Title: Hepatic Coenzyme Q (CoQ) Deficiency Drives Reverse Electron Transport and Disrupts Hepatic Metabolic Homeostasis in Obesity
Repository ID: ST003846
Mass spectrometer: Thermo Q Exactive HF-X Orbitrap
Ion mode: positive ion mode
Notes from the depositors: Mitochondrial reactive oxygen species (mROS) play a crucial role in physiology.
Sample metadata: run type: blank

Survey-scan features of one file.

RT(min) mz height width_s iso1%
4.57 187.991 1.5e4 44 -
4.57 328.989 1.3e4 9 -
4.57 136.950 1.3e4 27 -
4.57 390.260 1.2e4 10 -
4.57 200.201 1.1e4 21 -
4.57 392.824 1.1e4 19 -
4.57 101.060 1.1e4 7 -
4.57 231.121 8.1e3 24 -
4.59 240.181 3.1e4 57 -
4.59 129.957 2.0e4 114 -
4.59 86.061 1.8e4 46 -
4.59 214.896 1.6e4 13 -
4.59 546.794 1.6e4 12 -
4.59 186.186 1.4e4 33 -
4.62 225.030 1.8e4 10 -
4.62 111.922 1.8e4 60 -
4.62 182.129 1.6e4 9 -
4.62 158.097 1.2e4 21 -
4.62 419.316 1.1e4 38 -
4.62 326.852 1.0e4 21 -
4.62 193.170 8.2e3 8 -
4.64 221.163 1.7e4 61 -
4.64 182.118 1.4e4 9 -
4.64 108.081 1.4e4 45 -
4.64 302.869 1.3e4 20 -
4.64 183.150 1.2e4 25 -
4.64 243.880 1.2e4 23 -
4.64 415.254 9.6e3 14 -
4.64 215.089 9.5e3 9 -
4.64 131.118 8.6e3 16 -
4.66 154.947 3.6e4 31 -
4.66 247.227 2.4e4 22 -
4.66 269.209 1.7e4 13 -
4.66 493.812 1.1e4 11 -
4.68 418.848 2.2e4 24 -
4.68 159.113 2.1e4 23 -
4.68 148.095 1.4e4 57 -
4.68 325.144 1.3e4 16 -
4.68 130.958 1.3e4 26 -
4.68 173.038 9.7e3 22 -
4.68 140.119 9.3e3 9 -
4.70 99.092 2.2e4 7 -
4.70 245.928 1.5e4 49 -
4.70 131.163 1.3e4 49 -
4.70 150.128 1.1e4 48 -
4.70 144.951 8.9e3 11 -
4.72 101.116 1.9e4 25 -
4.72 118.123 1.8e4 18 -
4.72 112.087 1.6e4 17 -
4.72 276.890 1.4e4 13 -
4.72 116.053 1.4e4 9 -
4.72 105.988 1.3e4 37 -
4.72 182.165 1.3e4 24 -
4.72 225.197 1.1e4 14 -
4.74 252.207 2.0e4 14 -
4.74 399.251 1.0e4 15 -
4.74 218.896 9.9e3 9 -
4.74 410.852 9.5e3 11 -
4.74 114.070 9.3e3 40 -
4.74 474.805 7.9e3 9 -
4.77 228.984 3.6e4 19 -
4.77 178.142 1.7e4 64 -
4.77 287.938 1.2e4 29 -
4.77 332.952 8.8e3 15 -
4.79 234.197 3.3e4 19 -
4.79 140.964 2.6e4 60 -
4.79 221.967 1.8e4 25 -
4.79 180.956 1.8e4 34 -
4.79 303.970 1.5e4 31 -
4.79 111.040 1.4e4 23 -
4.81 115.087 4.0e4 5 -
4.83 140.991 2.3e4 8 -
4.83 102.034 1.4e4 44 -
4.83 220.113 9.0e3 8 -
4.85 122.980 3.9e4 4 -
4.85 449.338 3.4e4 12 -
4.85 175.002 3.3e4 5 -
4.85 741.655 2.2e4 12 -
4.85 461.359 2.0e4 5 -
4.85 148.989 1.7e4 7 -
4.85 429.369 1.5e4 5 -
4.85 371.197 1.1e4 11 -
4.85 432.900 1.1e4 9 -
4.88 303.945 3.7e4 5 -
4.88 99.532 3.4e4 40 -
4.88 307.941 1.7e4 7 -
4.90 203.036 3.9e4 13 -
4.90 305.943 3.5e4 5 -
4.90 205.034 2.6e4 20 -
4.90 189.020 1.7e4 8 -
4.90 170.097 1.3e4 16 -
4.90 223.097 1.3e4 107 -
4.90 394.876 1.3e4 7 -
4.90 368.841 1.1e4 13 -
4.90 158.097 1.0e4 12 -
4.92 254.938 1.9e4 27 -
4.95 142.998 1.1e4 20 -
4.95 414.932 1.0e4 9 -
4.95 264.978 9.2e3 9 -
4.97 292.960 4.1e4 46 -
